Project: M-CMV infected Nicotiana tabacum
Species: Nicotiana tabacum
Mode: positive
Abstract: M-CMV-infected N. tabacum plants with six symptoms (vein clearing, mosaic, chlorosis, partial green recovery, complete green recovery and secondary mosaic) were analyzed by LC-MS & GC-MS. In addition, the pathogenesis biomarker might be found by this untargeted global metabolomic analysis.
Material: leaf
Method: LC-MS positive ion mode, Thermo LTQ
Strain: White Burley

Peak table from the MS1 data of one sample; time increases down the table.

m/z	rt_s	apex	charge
605.8	344	9.7e3	-
317.3	344	4.7e4	-
686.2	344	4.4e4	1
703.9	344	3.1e4	1
952.9	344	3.0e4	1
567.9	344	2.9e4	1
756.1	344	2.3e4	-
151.2	344	1.4e4	-
676.8	344	1.4e4	-
792.7	344	1.0e4	-
754.2	344	1.0e4	-
431.2	344	9.7e3	-
587.9	344	9.6e3	-
327.5	344	9.3e3	-
916.9	344	3.1e4	-
160.4	344	2.1e4	-
164.9	344	1.4e4	-
815.6	344	9.8e3	-
975.8	345	5.1e4	1
989.7	345	1.4e4	-
216.7	345	9.5e3	-
162.4	345	9.4e3	-
176.1	345	9.3e3	-
891.9	345	9.1e3	-
783.7	345	4.4e4	1
761.6	345	1.5e4	-
448.3	345	1.4e4	-
733.7	345	1.2e4	-
781.7	345	9.2e3	-
633.8	346	2.3e4	-
723.9	346	1.8e4	-
920.9	346	1.7e4	-
948.5	346	1.6e4	-
970.6	346	1.5e4	1
817.8	346	1.4e4	-
930.3	346	1.3e4	-
564.5	346	1.2e4	-
977.4	346	1.2e4	-
551.5	346	1.0e4	-
489.0	346	4.2e4	-
924.1	346	2.3e4	-
769.6	346	1.6e4	-
983.2	346	1.5e4	-
931.3	346	1.3e4	-
881.1	346	1.1e4	-
689.5	346	1.1e4	-
748.3	346	1.0e4	-
766.3	347	4.6e4	1
875.8	347	2.7e4	-
751.0	347	2.5e4	-
912.9	347	2.4e4	1
949.4	347	2.3e4	-
864.9	347	2.1e4	-
369.5	347	1.7e4	-
985.3	347	1.6e4	-
797.6	347	1.6e4	-
768.4	347	1.6e4	-
967.8	347	1.5e4	-
744.0	347	1.5e4	1
654.7	347	1.4e4	-
743.1	347	1.4e4	-
999.7	347	1.3e4	-
919.8	347	1.3e4	-
731.4	347	1.3e4	-
938.1	347	1.2e4	-
981.0	347	1.1e4	-
965.8	347	1.1e4	-
858.9	347	1.1e4	-
655.8	347	1.1e4	-
951.1	347	1.1e4	-
690.4	347	9.7e3	-
745.9	347	9.6e3	-
952.9	347	4.8e4	-
831.9	347	3.8e4	-
799.6	347	3.0e4	-
827.0	347	2.4e4	-
780.6	347	1.8e4	-
821.9	347	1.7e4	-
489.6	347	1.6e4	-
754.4	347	1.6e4	-
761.9	347	1.5e4	-
918.8	347	1.4e4	-
840.6	347	1.4e4	1
417.5	347	1.3e4	-
947.6	347	1.2e4	-
981.9	347	1.2e4	-
884.7	347	9.7e3	-
812.8	347	9.2e3	-
887.1	347	5.0e4	-
827.8	347	4.5e4	1
954.6	347	2.4e4	-
968.5	347	1.7e4	-
614.5	347	1.6e4	-
583.6	347	1.5e4	-
613.5	347	1.4e4	-
400.4	347	1.3e4	1
845.4	347	1.3e4	-
948.9	347	1.3e4	-
932.1	347	1.3e4	-
615.5	347	1.3e4	-
